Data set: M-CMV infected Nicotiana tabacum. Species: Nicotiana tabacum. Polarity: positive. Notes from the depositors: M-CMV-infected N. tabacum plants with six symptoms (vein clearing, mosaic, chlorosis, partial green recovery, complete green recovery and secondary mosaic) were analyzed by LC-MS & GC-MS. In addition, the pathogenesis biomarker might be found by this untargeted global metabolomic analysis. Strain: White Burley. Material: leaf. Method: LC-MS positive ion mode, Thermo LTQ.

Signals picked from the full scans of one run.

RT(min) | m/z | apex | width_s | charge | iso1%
0.02 | 179.0 | 3.4e4 | 2 | - | -
0.02 | 282.0 | 2.6e4 | 2 | - | -
0.02 | 191.2 | 1.7e4 | 2 | - | -
0.02 | 364.8 | 1.5e4 | 2 | - | -
0.02 | 379.2 | 1.0e4 | 2 | - | -
0.51 | 610.1 | 1.6e4 | 2 | - | -
0.51 | 488.5 | 1.6e4 | 3 | - | -
0.51 | 547.1 | 1.1e4 | 3 | - | -
0.52 | 545.0 | 2.1e4 | 3 | - | -
0.52 | 481.9 | 1.0e4 | 2 | - | -
0.52 | 214.1 | 1.0e4 | 3 | - | -
0.53 | 365.6 | 2.2e4 | 4 | - | -
0.53 | 775.9 | 2.1e4 | 6 | 1 | 70
0.53 | 379.3 | 2.0e4 | 3 | - | -
0.53 | 306.7 | 1.6e4 | 2 | - | -
0.53 | 625.1 | 1.4e4 | 3 | - | -
0.53 | 491.0 | 1.1e4 | 3 | - | -
0.53 | 511.9 | 1.0e4 | 3 | - | -
0.53 | 497.8 | 9.6e3 | 2 | - | -
0.53 | 183.0 | 5.4e4 | 5 | - | -
0.53 | 276.9 | 3.9e4 | 4 | - | -
0.53 | 260.8 | 3.9e4 | 2 | - | -
0.53 | 504.0 | 2.9e4 | 3 | - | -
0.53 | 531.9 | 2.8e4 | 6 | - | -
0.53 | 347.0 | 2.8e4 | 6 | - | -
0.53 | 467.8 | 2.6e4 | 4 | - | -
0.53 | 484.5 | 2.5e4 | 6 | - | -
0.53 | 427.4 | 2.4e4 | 3 | - | -
0.53 | 266.0 | 2.4e4 | 6 | - | -
0.53 | 489.6 | 2.4e4 | 5 | - | -
0.53 | 632.0 | 2.3e4 | 4 | - | -
0.53 | 555.0 | 2.3e4 | 4 | - | -
0.53 | 536.4 | 2.2e4 | 2 | - | -
0.53 | 513.2 | 2.1e4 | 2 | - | -
0.53 | 212.1 | 2.1e4 | 4 | - | -
0.53 | 126.1 | 1.7e4 | 4 | - | -
0.53 | 640.2 | 1.7e4 | 5 | - | -
0.53 | 416.9 | 1.6e4 | 4 | - | -
0.53 | 877.2 | 1.6e4 | 3 | - | -
0.53 | 354.5 | 1.6e4 | 3 | - | -
0.53 | 505.9 | 1.5e4 | 3 | - | -
0.53 | 524.5 | 1.5e4 | 5 | - | -
0.53 | 559.2 | 1.5e4 | 4 | - | -
0.53 | 668.2 | 1.5e4 | 6 | - | -
0.53 | 799.7 | 1.5e4 | 3 | 1 | 73
0.53 | 534.2 | 1.3e4 | 5 | - | -
0.53 | 417.9 | 1.3e4 | 5 | - | -
0.53 | 562.9 | 1.3e4 | 4 | - | -
0.53 | 985.4 | 1.3e4 | 3 | - | -
0.53 | 446.1 | 1.3e4 | 6 | - | -
0.53 | 640.8 | 1.2e4 | 4 | - | -
0.53 | 410.7 | 1.2e4 | 3 | - | -
0.53 | 644.9 | 1.2e4 | 3 | - | -
0.53 | 857.0 | 1.2e4 | 3 | - | -
0.53 | 478.2 | 1.1e4 | 3 | - | -
0.53 | 369.4 | 1.1e4 | 3 | - | -
0.53 | 671.0 | 1.0e4 | 3 | - | -
0.53 | 671.7 | 9.8e3 | 5 | - | -
0.53 | 665.9 | 9.8e3 | 4 | - | -
0.54 | 192.9 | 5.1e4 | 6 | - | -
0.54 | 346.6 | 4.9e4 | 6 | - | -
0.54 | 589.0 | 4.6e4 | 7 | - | -
0.54 | 178.0 | 4.5e4 | 5 | - | -
0.54 | 348.6 | 4.0e4 | 6 | - | -
0.54 | 380.0 | 3.5e4 | 3 | 1 | 36
0.54 | 203.1 | 3.3e4 | 5 | - | -
0.54 | 540.6 | 3.2e4 | 2 | - | -
0.54 | 603.4 | 2.8e4 | 3 | - | -
0.54 | 489.1 | 2.5e4 | 3 | - | -
0.54 | 361.0 | 2.3e4 | 3 | - | -
0.54 | 539.7 | 2.2e4 | 3 | - | -
0.54 | 437.7 | 2.2e4 | 3 | - | -
0.54 | 481.3 | 2.2e4 | 3 | - | -
0.54 | 463.0 | 2.1e4 | 5 | 1 | 36
0.54 | 512.8 | 2.1e4 | 4 | - | -
0.54 | 691.7 | 2.1e4 | 2 | 1 | 48
0.54 | 471.1 | 2.0e4 | 5 | - | -
0.54 | 375.6 | 1.9e4 | 6 | - | -
0.54 | 718.0 | 1.9e4 | 3 | - | -
0.54 | 404.7 | 1.8e4 | 3 | - | -
0.54 | 311.1 | 1.7e4 | 3 | - | -
0.54 | 510.0 | 1.7e4 | 3 | - | -
0.54 | 225.0 | 1.7e4 | 6 | - | -
0.54 | 255.9 | 1.7e4 | 4 | - | -
0.54 | 330.4 | 1.6e4 | 1 | - | -
0.54 | 534.7 | 1.6e4 | 3 | - | -
0.54 | 706.0 | 1.5e4 | 6 | - | -
0.54 | 612.2 | 1.5e4 | 4 | - | -
0.54 | 617.4 | 1.5e4 | 3 | - | -
0.54 | 684.3 | 1.4e4 | 7 | - | -
0.54 | 681.7 | 1.4e4 | 2 | - | -
0.54 | 622.9 | 1.4e4 | 3 | - | -
0.54 | 934.6 | 1.3e4 | 3 | - | -
0.54 | 746.9 | 1.3e4 | 3 | - | -
0.54 | 804.1 | 1.2e4 | 5 | - | -
0.54 | 942.8 | 1.2e4 | 4 | - | -
0.54 | 756.2 | 1.2e4 | 5 | - | -
0.54 | 515.0 | 1.2e4 | 7 | - | -
0.54 | 907.1 | 1.1e4 | 4 | - | -
0.54 | 738.6 | 9.5e3 | 3 | - | -
0.54 | 348.8 | 4.0e4 | 2 | - | -
0.54 | 490.1 | 3.7e4 | 3 | - | -
0.54 | 475.7 | 3.4e4 | 3 | - | -
0.54 | 161.0 | 3.2e4 | 4 | - | -
0.54 | 419.0 | 3.1e4 | 7 | - | -
0.54 | 632.8 | 1.9e4 | 4 | - | -
0.54 | 734.1 | 1.9e4 | 3 | - | -
0.54 | 654.8 | 1.8e4 | 3 | - | -
0.54 | 895.8 | 1.8e4 | 3 | - | -
0.54 | 269.0 | 1.8e4 | 3 | - | -
0.54 | 659.0 | 1.8e4 | 7 | - | -
0.54 | 189.8 | 1.7e4 | 4 | - | -
0.54 | 742.5 | 1.6e4 | 5 | - | -
0.54 | 498.7 | 1.5e4 | 3 | - | -
0.54 | 837.0 | 1.5e4 | 3 | - | -
0.54 | 683.1 | 1.4e4 | 4 | - | -
0.54 | 747.9 | 1.3e4 | 5 | - | -
0.54 | 637.2 | 1.2e4 | 3 | - | -
0.54 | 359.4 | 1.2e4 | 3 | - | -
0.54 | 485.9 | 1.2e4 | 4 | - | -
0.54 | 624.2 | 1.1e4 | 3 | - | -
0.54 | 982.4 | 1.1e4 | 3 | - | -
0.54 | 651.1 | 1.0e4 | 3 | - | -
0.55 | 364.5 | 5.8e4 | 5 | - | -
0.55 | 176.0 | 5.3e4 | 4 | - | -
0.55 | 134.2 | 5.0e4 | 6 | - | -
0.55 | 347.6 | 4.4e4 | 3 | - | -
0.55 | 718.8 | 3.5e4 | 4 | - | -
0.55 | 380.5 | 3.5e4 | 5 | - | -
0.55 | 231.0 | 3.5e4 | 3 | - | -
0.55 | 443.1 | 3.4e4 | 5 | - | -
0.55 | 445.2 | 3.3e4 | 4 | - | -
0.55 | 703.0 | 3.1e4 | 7 | - | -
0.55 | 589.9 | 3.0e4 | 4 | - | -
0.55 | 262.0 | 2.9e4 | 5 | - | -
0.55 | 420.1 | 2.9e4 | 3 | - | -
0.55 | 770.8 | 2.8e4 | 3 | - | -
0.55 | 575.0 | 2.8e4 | 6 | - | -
0.55 | 704.0 | 2.8e4 | 3 | - | -
0.55 | 675.1 | 2.7e4 | 3 | 1 | 62
0.55 | 239.0 | 2.7e4 | 4 | - | -
0.55 | 546.7 | 2.6e4 | 4 | - | -
0.55 | 740.6 | 2.6e4 | 3 | - | -
0.55 | 791.6 | 2.5e4 | 5 | - | -
0.55 | 694.9 | 2.4e4 | 3 | - | -
0.55 | 378.4 | 2.4e4 | 4 | - | -
0.55 | 276.1 | 2.3e4 | 3 | - | -
0.55 | 364.9 | 2.3e4 | 4 | - | -
0.55 | 525.5 | 2.2e4 | 4 | - | -
0.55 | 669.1 | 2.2e4 | 3 | - | -
0.55 | 409.1 | 2.1e4 | 4 | - | -
0.55 | 467.4 | 2.0e4 | 4 | - | -
0.55 | 725.1 | 2.0e4 | 5 | - | -
0.55 | 433.3 | 2.0e4 | 3 | - | -
0.55 | 812.0 | 2.0e4 | 3 | - | -
0.55 | 418.3 | 2.0e4 | 6 | - | -
0.55 | 647.0 | 2.0e4 | 5 | - | -
0.55 | 769.7 | 1.9e4 | 3 | - | -
0.55 | 434.3 | 1.9e4 | 3 | - | -
0.55 | 520.3 | 1.8e4 | 3 | - | -
0.55 | 241.0 | 1.8e4 | 3 | - | -
0.55 | 911.4 | 1.8e4 | 3 | 1 | 65
0.55 | 549.6 | 1.8e4 | 3 | - | -
0.55 | 635.0 | 1.8e4 | 3 | - | -
0.55 | 785.0 | 1.7e4 | 3 | - | -
0.55 | 735.4 | 1.6e4 | 3 | - | -
0.55 | 847.5 | 1.5e4 | 4 | - | -
0.55 | 978.6 | 1.5e4 | 3 | - | -
0.55 | 499.6 | 1.4e4 | 3 | - | -
0.55 | 372.8 | 1.4e4 | 3 | - | -
0.55 | 468.8 | 1.4e4 | 7 | - | -
0.55 | 506.3 | 1.4e4 | 2 | - | -
0.55 | 306.0 | 1.3e4 | 4 | - | -
0.55 | 607.9 | 1.2e4 | 4 | - | -
0.55 | 710.8 | 1.1e4 | 4 | - | -
0.55 | 131.1 | 1.0e4 | 4 | - | -
0.55 | 936.9 | 9.8e3 | 3 | - | -
0.56 | 160.1 | 4.5e4 | 5 | - | -
0.56 | 573.1 | 3.4e4 | 6 | 1 | 59
0.56 | 511.5 | 2.1e4 | 3 | - | -
0.56 | 196.9 | 2.1e4 | 4 | - | -
0.56 | 516.6 | 2.0e4 | 4 | - | -
0.56 | 686.9 | 2.0e4 | 5 | - | -
0.56 | 791.0 | 2.0e4 | 3 | - | -
0.56 | 174.1 | 1.9e4 | 3 | - | -
0.56 | 849.0 | 1.9e4 | 3 | - | -
0.56 | 416.1 | 1.7e4 | 3 | - | -
0.56 | 485.4 | 1.7e4 | 3 | - | -
0.56 | 651.9 | 1.7e4 | 5 | - | -
0.56 | 873.8 | 1.5e4 | 5 | - | -
0.56 | 699.5 | 1.5e4 | 3 | - | -
0.56 | 360.3 | 1.5e4 | 2 | - | -
0.56 | 553.5 | 1.5e4 | 3 | - | -
0.56 | 552.3 | 1.5e4 | 3 | - | -
0.56 | 814.0 | 1.5e4 | 4 | - | -
0.56 | 517.7 | 1.3e4 | 3 | - | -
0.56 | 259.0 | 1.3e4 | 4 | - | -
0.56 | 660.0 | 1.3e4 | 3 | - | -
0.56 | 949.3 | 1.2e4 | 5 | - | -
0.56 | 864.8 | 1.2e4 | 6 | - | -
0.56 | 646.4 | 1.2e4 | 3 | - | -
0.56 | 616.2 | 1.2e4 | 4 | - | -
0.56 | 290.1 | 1.2e4 | 3 | - | -
0.56 | 698.5 | 1.1e4 | 4 | - | -
0.56 | 833.9 | 1.1e4 | 6 | - | -
0.57 | 170.2 | 5.0e4 | 7 | - | -
0.57 | 460.0 | 4.3e4 | 8 | - | -
0.57 | 346.3 | 4.3e4 | 3 | - | -
0.57 | 476.3 | 4.0e4 | 3 | 1 | 37
0.57 | 648.6 | 3.1e4 | 4 | - | -
0.57 | 697.0 | 2.9e4 | 1 | 1 | 60
0.57 | 539.3 | 2.7e4 | 3 | - | -
0.57 | 547.6 | 2.7e4 | 3 | - | -
0.57 | 162.1 | 2.5e4 | 6 | - | -
0.57 | 748.5 | 2.4e4 | 4 | - | -
0.57 | 571.4 | 2.3e4 | 4 | - | -
0.57 | 598.2 | 2.3e4 | 5 | - | -
0.57 | 266.9 | 2.3e4 | 6 | - | -
0.57 | 732.9 | 2.2e4 | 4 | - | -
0.57 | 350.6 | 2.2e4 | 5 | - | -
0.57 | 724.2 | 2.1e4 | 3 | - | -
0.57 | 639.0 | 2.1e4 | 3 | - | -
0.57 | 447.9 | 2.1e4 | 5 | - | -
0.57 | 532.2 | 2.0e4 | 5 | - | -
0.57 | 835.0 | 2.0e4 | 2 | - | -
0.57 | 541.1 | 1.9e4 | 3 | - | -
0.57 | 758.2 | 1.9e4 | 3 | 1 | 64
0.57 | 919.8 | 1.9e4 | 1 | - | -
0.57 | 261.0 | 1.8e4 | 3 | - | -
0.57 | 692.1 | 1.8e4 | 4 | - | -
0.57 | 604.2 | 1.7e4 | 4 | - | -
0.57 | 650.1 | 1.7e4 | 5 | - | -
0.57 | 652.9 | 1.6e4 | 5 | - | -
0.57 | 954.9 | 1.6e4 | 7 | - | -
0.57 | 780.1 | 1.6e4 | 3 | - | -
0.57 | 850.9 | 1.5e4 | 4 | - | -
0.57 | 824.8 | 1.3e4 | 7 | - | -
0.57 | 744.7 | 1.3e4 | 5 | - | -
0.57 | 289.3 | 1.2e4 | 3 | - | -
0.57 | 954.0 | 1.1e4 | 4 | - | -
0.57 | 921.8 | 1.1e4 | 3 | - | -
0.57 | 876.9 | 1.0e4 | 3 | - | -
0.57 | 914.5 | 1.0e4 | 3 | - | -
0.57 | 252.0 | 5.5e4 | 6 | - | -
0.57 | 142.2 | 3.6e4 | 5 | - | -
0.57 | 268.2 | 2.5e4 | 4 | - | -
0.57 | 554.5 | 2.2e4 | 5 | - | -
0.57 | 575.9 | 2.2e4 | 4 | - | -
0.57 | 317.0 | 2.1e4 | 1 | - | -
0.57 | 444.2 | 2.0e4 | 4 | - | -
0.57 | 720.1 | 1.9e4 | 4 | - | -
0.57 | 371.3 | 1.8e4 | 6 | - | -
0.57 | 237.8 | 1.8e4 | 5 | - | -
0.57 | 280.5 | 1.8e4 | 3 | - | -
0.57 | 482.2 | 1.6e4 | 4 | - | -
0.57 | 472.3 | 1.4e4 | 5 | - | -
0.57 | 596.1 | 1.3e4 | 7 | - | -
0.57 | 245.0 | 1.2e4 | 6 | - | -
0.57 | 691.1 | 1.2e4 | 3 | - | -
0.57 | 760.6 | 1.2e4 | 5 | - | -
0.57 | 426.3 | 1.1e4 | 5 | - | -
0.57 | 852.6 | 1.1e4 | 4 | - | -
0.57 | 929.7 | 1.1e4 | 4 | - | -
0.57 | 828.3 | 1.0e4 | 4 | - | -
0.57 | 305.4 | 9.5e3 | 5 | - | -
0.58 | 254.9 | 2.6e4 | 6 | - | -
0.58 | 591.2 | 2.1e4 | 4 | - | -
0.58 | 216.3 | 2.0e4 | 2 | - | -
0.58 | 832.8 | 1.8e4 | 6 | - | -
0.58 | 577.1 | 1.6e4 | 3 | - | -
0.58 | 412.4 | 1.3e4 | 5 | - | -
0.58 | 623.5 | 1.3e4 | 3 | - | -
0.58 | 441.8 | 1.2e4 | 5 | - | -
0.58 | 529.9 | 1.2e4 | 3 | - | -
0.58 | 617.7 | 1.2e4 | 2 | - | -
0.58 | 415.2 | 1.1e4 | 5 | - | -
0.58 | 898.3 | 1.1e4 | 6 | - | -
0.58 | 789.2 | 1.1e4 | 3 | - | -
0.58 | 849.9 | 1.1e4 | 3 | - | -
0.58 | 763.7 | 1.0e4 | 3 | - | -
0.59 | 363.6 | 4.3e4 | 6 | - | -
0.59 | 204.0 | 3.9e4 | 5 | - | -
0.59 | 739.7 | 1.9e4 | 6 | - | -
0.59 | 286.6 | 1.8e4 | 3 | - | -
0.59 | 285.0 | 1.8e4 | 3 | - | -
0.59 | 557.0 | 1.7e4 | 7 | - | -
0.59 | 797.0 | 1.6e4 | 6 | - | -
0.59 | 706.9 | 1.5e4 | 4 | - | -
0.59 | 973.3 | 1.4e4 | 4 | - | -
0.59 | 172.1 | 1.4e4 | 4 | - | -
0.59 | 499.0 | 1.4e4 | 2 | - | -
0.59 | 431.6 | 1.4e4 | 3 | - | -
0.59 | 298.1 | 1.4e4 | 4 | - | -
0.59 | 531.1 | 1.4e4 | 6 | - | -
0.59 | 905.0 | 1.3e4 | 8 | - | -
0.59 | 672.2 | 1.2e4 | 6 | - | -
0.59 | 821.5 | 1.1e4 | 5 | - | -
0.59 | 872.7 | 1.0e4 | 6 | - | -
0.59 | 369.0 | 9.8e3 | 4 | - | -
0.59 | 910.9 | 9.7e3 | 2 | - | -
0.59 | 885.6 | 9.7e3 | 4 | - | -
0.59 | 901.9 | 9.7e3 | 4 | - | -
0.60 | 201.1 | 2.2e4 | 7 | - | -
0.60 | 316.0 | 2.0e4 | 2 | - | -
0.60 | 428.2 | 1.9e4 | 3 | - | -
0.60 | 476.7 | 1.8e4 | 2 | - | -
0.60 | 360.7 | 1.7e4 | 3 | - | -
0.60 | 417.2 | 1.4e4 | 6 | - | -
0.60 | 430.3 | 1.4e4 | 5 | - | -
0.60 | 408.0 | 1.3e4 | 8 | - | -
0.60 | 609.2 | 9.7e3 | 4 | - | -
0.60 | 958.8 | 9.7e3 | 3 | - | -
0.60 | 298.8 | 4.3e4 | 2 | - | -
0.60 | 205.0 | 3.8e4 | 4 | - | -
0.60 | 300.8 | 3.2e4 | 2 | - | -
0.60 | 583.0 | 3.0e4 | 1 | - | -
0.60 | 580.8 | 2.5e4 | 2 | - | -
0.60 | 367.1 | 2.3e4 | 2 | - | -
0.60 | 552.8 | 2.1e4 | 3 | - | -
0.60 | 453.0 | 2.1e4 | 2 | - | -
0.60 | 496.9 | 2.1e4 | 3 | - | -
0.60 | 754.9 | 1.9e4 | 3 | - | -
0.60 | 666.9 | 1.8e4 | 2 | - | -
0.60 | 786.9 | 1.6e4 | 2 | 1 | 49
0.60 | 351.0 | 1.5e4 | 2 | - | -
0.60 | 626.9 | 1.5e4 | 4 | - | -
0.60 | 520.9 | 1.5e4 | 2 | - | -
0.60 | 518.8 | 1.4e4 | 2 | - | -
0.60 | 734.5 | 1.3e4 | 3 | - | -
0.60 | 687.9 | 1.3e4 | 3 | - | -
0.60 | 566.0 | 1.2e4 | 3 | - | -
0.60 | 855.1 | 1.1e4 | 4 | - | -
0.60 | 411.1 | 1.1e4 | 3 | - | -
0.60 | 434.9 | 1.1e4 | 1 | - | -
0.60 | 840.9 | 1.1e4 | 2 | - | -
0.60 | 991.5 | 1.0e4 | 4 | - | -
0.60 | 643.2 | 9.6e3 | 4 | - | -
0.61 | 404.8 | 4.9e4 | 2 | - | -
0.61 | 420.9 | 4.9e4 | 3 | - | -
0.61 | 504.7 | 4.1e4 | 1 | - | -
0.61 | 534.8 | 3.7e4 | 2 | - | -
0.61 | 588.4 | 3.3e4 | 2 | - | -
0.61 | 323.1 | 3.1e4 | 2 | - | -
0.61 | 488.9 | 3.0e4 | 2 | - | -
0.61 | 634.5 | 2.8e4 | 3 | - | -
0.61 | 618.7 | 2.7e4 | 4 | - | -
0.61 | 536.9 | 2.3e4 | 2 | 1 | 27
0.61 | 786.1 | 1.8e4 | 4 | - | -
0.61 | 702.1 | 1.5e4 | 2 | - | -
0.61 | 602.6 | 1.4e4 | 5 | - | -
0.61 | 802.8 | 1.3e4 | 3 | - | -
0.61 | 422.9 | 1.3e4 | 2 | - | -
0.61 | 636.7 | 1.3e4 | 2 | - | -
0.61 | 900.8 | 1.2e4 | 2 | - | -
0.61 | 844.7 | 1.2e4 | 3 | 1 | 65
0.61 | 750.7 | 1.1e4 | 1 | - | -
0.61 | 302.5 | 1.0e4 | 3 | - | -
0.62 | 672.8 | 2.0e4 | 3 | 1 | 41
0.62 | 590.8 | 1.6e4 | 2 | - | -
0.62 | 674.6 | 1.5e4 | 2 | - | -
0.62 | 512.2 | 1.2e4 | 3 | - | -
0.62 | 628.0 | 5.3e4 | 2 | - | -
0.62 | 526.8 | 4.8e4 | 2 | - | -
0.62 | 795.8 | 3.7e4 | 2 | - | -
0.62 | 358.9 | 3.2e4 | 2 | - | -
0.62 | 966.0 | 3.1e4 | 2 | - | -
0.62 | 275.0 | 2.9e4 | 2 | - | -
0.62 | 694.6 | 2.8e4 | 2 | - | -
0.62 | 963.7 | 2.2e4 | 2 | - | -
0.62 | 838.5 | 2.2e4 | 2 | - | -
0.62 | 762.7 | 2.0e4 | 2 | - | -
0.62 | 669.8 | 2.0e4 | 2 | - | -
0.62 | 778.6 | 1.9e4 | 4 | - | -
0.62 | 962.7 | 1.9e4 | 4 | - | -
0.62 | 862.7 | 1.6e4 | 2 | - | -
0.62 | 585.8 | 1.5e4 | 2 | - | -
0.62 | 670.7 | 1.5e4 | 2 | - | -
0.62 | 780.7 | 1.5e4 | 2 | - | -
0.62 | 948.5 | 1.2e4 | 2 | - | -
0.63 | 880.4 | 4.9e4 | 1 | - | -
0.63 | 878.4 | 4.9e4 | 2 | 1 | 60
0.63 | 343.0 | 3.6e4 | 2 | - | -
0.63 | 510.9 | 3.3e4 | 2 | - | -
0.63 | 191.0 | 3.0e4 | 2 | - | -
0.63 | 594.7 | 2.7e4 | 2 | - | -
0.63 | 426.6 | 2.6e4 | 3 | - | -
0.63 | 962.3 | 2.6e4 | 2 | - | -
0.63 | 798.5 | 2.5e4 | 2 | - | -
0.63 | 921.0 | 2.4e4 | 2 | - | -
0.63 | 882.6 | 2.3e4 | 2 | - | -
0.63 | 753.7 | 2.3e4 | 2 | - | -
0.63 | 528.9 | 2.3e4 | 4 | - | -
0.63 | 839.9 | 2.1e4 | 3 | - | -
0.63 | 612.8 | 1.8e4 | 4 | - | -
0.63 | 510.3 | 1.8e4 | 2 | - | -
0.63 | 512.9 | 1.8e4 | 3 | - | -
0.63 | 466.7 | 1.6e4 | 4 | - | -
0.63 | 755.7 | 1.6e4 | 2 | - | -
0.63 | 752.7 | 1.6e4 | 2 | - | -
0.63 | 801.9 | 1.5e4 | 4 | - | -
